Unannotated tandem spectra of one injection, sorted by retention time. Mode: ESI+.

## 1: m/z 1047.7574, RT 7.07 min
627.472 [3]
546.355 [6]
526.381 [8]
525.376 [22]
524.371 [100]
506.364 [3]
184.072 [4]
104.106 [9]

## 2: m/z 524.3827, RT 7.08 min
506.361 [4]
341.305 [4]
258.110 [3]
185.076 [6]
184.073 [100]
124.999 [7]
105.110 [2]
104.106 [34]
86.096 [7]

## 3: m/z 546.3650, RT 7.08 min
506.363 [4]
489.284 [4]
488.283 [27]
487.280 [100]
443.255 [2]
342.309 [5]
341.306 [18]
184.073 [2]
146.981 [16]
105.110 [3]
104.106 [57]
86.096 [10]

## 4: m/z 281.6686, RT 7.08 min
258.040 [4]
254.992 [4]
252.124 [3]
246.986 [3]
240.100 [6]
240.029 [8]
236.979 [2]
226.014 [4]
222.021 [5]
216.977 [4]
210.967 [8]
208.004 [8]
198.968 [11]
192.956 [15]
185.078 [4]
184.072 [100]
181.025 [5]
180.956 [16]
167.043 [3]
166.062 [10]
163.017 [3]
162.946 [35]
154.939 [4]
148.041 [3]
139.031 [8]
136.930 [9]
131.000 [13]
130.026 [2]
125.000 [15]
118.923 [5]
116.983 [3]
112.991 [35]
112.015 [4]
104.107 [45]
86.096 [17]
56.965 [3]

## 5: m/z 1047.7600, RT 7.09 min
627.474 [3]
546.354 [5]
526.380 [5]
525.376 [27]
524.372 [100]
506.357 [3]
184.071 [2]
104.107 [8]

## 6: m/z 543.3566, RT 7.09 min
514.313 [3]
513.809 [6]
506.361 [7]
488.283 [14]
487.279 [100]
341.306 [5]
146.982 [5]
105.110 [3]
104.107 [70]
86.096 [5]

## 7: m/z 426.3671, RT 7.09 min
367.291 [5]
361.200 [5]
344.195 [5]
343.194 [25]
341.231 [4]
323.228 [3]
319.201 [3]
269.173 [4]
247.240 [3]
245.078 [3]
198.961 [4]
193.095 [3]
163.011 [4]
149.134 [4]
144.101 [10]
135.116 [3]
124.998 [3]
106.982 [3]
95.085 [4]
86.096 [3]
86.031 [5]
85.028 [100]
81.069 [5]

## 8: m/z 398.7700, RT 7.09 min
355.222 [3]
341.239 [3]
339.211 [5]
338.208 [17]
337.203 [100]
337.157 [5]
334.266 [2]
331.219 [6]
321.208 [4]
320.195 [11]
319.193 [87]
313.203 [8]
295.196 [5]
283.259 [3]
241.103 [3]
184.071 [3]
181.033 [3]
180.959 [2]
163.014 [7]
124.998 [4]
86.096 [9]

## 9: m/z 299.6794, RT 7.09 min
296.055 [11]
254.995 [10]
240.093 [6]
236.986 [6]
216.977 [12]
210.967 [11]
198.969 [10]
192.957 [17]
185.069 [5]
184.072 [100]
180.953 [16]
162.946 [17]
154.941 [10]
139.032 [5]
136.928 [9]
131.003 [16]
125.000 [14]
118.919 [5]
112.990 [62]
104.107 [40]
86.097 [10]
71.073 [5]

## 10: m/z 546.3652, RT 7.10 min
506.359 [3]
489.286 [4]
488.284 [23]
487.279 [100]
443.258 [3]
342.310 [4]
341.305 [16]
184.072 [4]
146.981 [14]
104.107 [43]
86.096 [8]

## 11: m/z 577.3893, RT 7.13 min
171.123 [71]
147.103 [100]
104.106 [77]
89.060 [74]

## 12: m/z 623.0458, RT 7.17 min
559.025 [5]
558.018 [32]
541.003 [18]
540.005 [100]
478.991 [6]
477.989 [37]
475.996 [19]
457.989 [6]
455.989 [19]
415.972 [11]
413.977 [13]
393.970 [18]
353.955 [7]
351.963 [6]
331.952 [10]
291.937 [6]
289.943 [6]

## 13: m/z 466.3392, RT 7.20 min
463.300 [5]
337.201 [4]
313.337 [11]
312.325 [21]
295.318 [27]
294.314 [100]
271.003 [4]
194.936 [4]
184.073 [5]
163.067 [4]
155.011 [10]
98.982 [7]

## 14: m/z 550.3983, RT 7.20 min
532.379 [11]
488.274 [5]
478.326 [4]
406.197 [3]
367.326 [3]
317.189 [3]
258.108 [10]
185.074 [7]
184.073 [100]
124.999 [9]
105.110 [4]
104.106 [44]
86.098 [4]

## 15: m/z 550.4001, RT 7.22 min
533.382 [5]
532.375 [10]
404.807 [3]
342.303 [3]
319.194 [3]
185.077 [11]
184.073 [100]
125.000 [4]
104.107 [29]
89.061 [3]
86.097 [14]

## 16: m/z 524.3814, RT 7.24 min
506.351 [7]
319.193 [5]
185.076 [10]
184.073 [100]
145.116 [5]
104.106 [26]
86.098 [7]

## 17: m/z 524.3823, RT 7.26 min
506.382 [6]
479.353 [4]
341.318 [4]
204.037 [5]
189.143 [4]
185.071 [5]
184.073 [100]
124.996 [4]
105.110 [4]
104.107 [24]
86.098 [11]

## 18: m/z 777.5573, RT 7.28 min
777.549 [17]
774.696 [7]
723.484 [10]
722.480 [36]
721.476 [100]
598.503 [10]
597.493 [31]
502.330 [8]
184.073 [34]
146.978 [7]

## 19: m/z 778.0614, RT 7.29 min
778.058 [9]
776.560 [7]
723.480 [15]
722.479 [44]
721.476 [100]
597.487 [22]
502.343 [11]
478.327 [9]
184.076 [60]

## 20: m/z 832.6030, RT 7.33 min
780.552 [5]
776.599 [9]
775.510 [8]
774.528 [8]
773.511 [26]
772.441 [3]
721.473 [6]
662.463 [3]
652.617 [5]
651.523 [3]
650.524 [9]
649.519 [18]
648.564 [4]
647.506 [8]
627.536 [6]
577.508 [3]
576.252 [5]
575.507 [4]
503.327 [8]
502.330 [10]
479.344 [3]
478.325 [10]
184.073 [100]
146.984 [13]
86.099 [7]

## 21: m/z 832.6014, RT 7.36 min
830.576 [15]
807.336 [4]
780.575 [5]
777.595 [7]
776.587 [17]
775.514 [9]
774.509 [16]
773.517 [25]
721.490 [7]
653.599 [7]
652.595 [18]
650.520 [19]
649.518 [42]
649.359 [4]
647.503 [11]
627.531 [6]
597.007 [4]
577.254 [7]
576.257 [10]
575.500 [13]
552.231 [7]
503.337 [4]
502.329 [12]
489.236 [5]
478.326 [11]
186.135 [6]
185.076 [11]
184.072 [100]
146.982 [18]
133.085 [9]
86.097 [10]

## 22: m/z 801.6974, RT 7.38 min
780.565 [5]
773.519 [5]
745.478 [8]
526.336 [5]
513.345 [5]
185.076 [7]
184.072 [100]
146.984 [14]
124.999 [6]
89.059 [5]
86.097 [5]

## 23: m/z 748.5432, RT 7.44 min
745.603 [5]
606.550 [6]
604.543 [8]
603.534 [12]
386.283 [5]
385.269 [14]
364.255 [8]
279.268 [5]
184.073 [100]
132.101 [6]
89.058 [8]

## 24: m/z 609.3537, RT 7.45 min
607.329 [94]
606.897 [25]
606.390 [100]
543.257 [30]
506.358 [27]
184.077 [23]
86.097 [23]

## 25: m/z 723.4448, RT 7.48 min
721.494 [23]
479.341 [36]
478.354 [16]
439.009 [18]
398.867 [16]
337.204 [17]
184.071 [100]

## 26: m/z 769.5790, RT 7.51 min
767.578 [23]
767.456 [35]
766.562 [31]
760.575 [6]
759.585 [10]
758.568 [32]
721.492 [9]
625.522 [7]
563.914 [6]
502.332 [8]
184.073 [100]

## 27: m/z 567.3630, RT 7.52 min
565.200 [33]
478.334 [34]
343.198 [37]
337.203 [100]
320.201 [30]
226.948 [31]
162.944 [31]

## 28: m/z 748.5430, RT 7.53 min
745.567 [5]
727.466 [7]
605.555 [15]
604.551 [7]
603.538 [9]
471.298 [6]
392.297 [8]
385.273 [18]
379.242 [5]
364.231 [5]
361.261 [6]
302.208 [6]
266.283 [5]
258.175 [6]
185.075 [5]
184.072 [100]
177.114 [8]
145.098 [6]
133.090 [6]
86.094 [6]

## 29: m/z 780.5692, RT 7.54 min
724.498 [3]
723.491 [11]
722.483 [13]
721.479 [31]
600.511 [3]
599.501 [6]
598.488 [14]
597.486 [36]
577.518 [3]
576.509 [6]
575.503 [12]
502.326 [3]
478.331 [5]
185.075 [4]
184.073 [100]
146.981 [34]
86.096 [6]

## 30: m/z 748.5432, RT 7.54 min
606.556 [5]
604.538 [9]
603.528 [11]
503.334 [5]
386.277 [12]
385.273 [37]
364.264 [5]
361.268 [6]
315.216 [4]
306.275 [4]
269.230 [6]
266.289 [10]
185.081 [9]
184.073 [100]

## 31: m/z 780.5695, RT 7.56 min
724.492 [3]
723.493 [13]
722.483 [18]
721.480 [44]
600.498 [4]
599.498 [9]
598.490 [17]
597.487 [39]
577.514 [4]
576.506 [4]
575.504 [19]
502.329 [5]
478.332 [3]
465.244 [2]
185.077 [7]
184.073 [100]
147.985 [2]
146.981 [45]
86.096 [12]

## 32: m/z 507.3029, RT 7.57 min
502.326 [100]

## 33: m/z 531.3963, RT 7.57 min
478.328 [97]
404.302 [82]
362.233 [72]
337.208 [100]
319.191 [74]
135.005 [78]

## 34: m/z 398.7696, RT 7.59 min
357.230 [5]
356.218 [3]
355.216 [6]
340.222 [4]
339.222 [16]
338.207 [19]
337.204 [100]
331.216 [9]
321.210 [12]
320.197 [9]
319.194 [64]
314.208 [2]
313.205 [10]
295.195 [7]
184.072 [6]
181.025 [5]
163.014 [17]
124.999 [8]
86.096 [19]

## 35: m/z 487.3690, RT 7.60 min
487.362 [100]
485.304 [4]
478.333 [7]
355.215 [4]
337.205 [5]
319.195 [14]
297.209 [4]
257.167 [5]
239.162 [4]
229.142 [5]
189.110 [5]
172.106 [7]
171.102 [10]
153.090 [5]
125.094 [6]
83.051 [5]

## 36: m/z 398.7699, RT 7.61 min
379.310 [2]
360.224 [2]
357.233 [3]
355.215 [10]
341.179 [3]
339.219 [15]
338.206 [23]
337.205 [100]
331.218 [11]
321.211 [6]
320.195 [16]
319.194 [74]
314.211 [2]
313.204 [8]
295.194 [7]
240.236 [2]
198.966 [3]
184.075 [3]
181.022 [4]
163.015 [11]
162.945 [3]
124.999 [7]
86.096 [12]

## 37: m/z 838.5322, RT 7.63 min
836.673 [9]
836.614 [15]
836.514 [4]
835.663 [15]
835.599 [8]
783.608 [5]
782.570 [18]
781.560 [21]
780.552 [47]
778.596 [10]
777.599 [7]
776.601 [17]
722.484 [10]
721.480 [17]
683.279 [4]
652.605 [17]
651.513 [6]
598.495 [7]
597.477 [11]
577.526 [15]
576.504 [15]
575.509 [19]
502.328 [4]
478.348 [7]
186.077 [4]
185.077 [6]
184.072 [100]
86.097 [6]

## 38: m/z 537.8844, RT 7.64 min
505.353 [4]
503.360 [4]
502.340 [5]
480.346 [4]
479.335 [22]
478.329 [100]
462.087 [4]
408.268 [4]
399.760 [5]
399.262 [12]
398.757 [17]
357.231 [4]
355.216 [8]
343.186 [4]
339.223 [17]
338.206 [4]
337.205 [51]
321.207 [7]
320.207 [6]
319.193 [66]
313.204 [3]
262.922 [5]
184.072 [10]
109.099 [3]

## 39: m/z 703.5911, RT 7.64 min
506.357 [12]
502.331 [9]
478.332 [15]
343.202 [6]
338.210 [6]
323.199 [5]
319.189 [6]
185.077 [8]
184.072 [100]

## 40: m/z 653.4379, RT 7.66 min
651.419 [30]
502.338 [41]
479.343 [39]
478.333 [100]
338.210 [37]
337.204 [82]
319.198 [34]
240.031 [39]

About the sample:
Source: Homo sapiens
Instrument: maXis
Preparation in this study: Stool extracted overnight at 4 C in 70% methanol with sulfamethoxazole standard, diluted 1:4; Kinetex C18 UPLC, Bruker maxis qTOF, positive mode, data-dependent MS2.
Material: blood serum
Clinical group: inflammatory bowel disease
Project: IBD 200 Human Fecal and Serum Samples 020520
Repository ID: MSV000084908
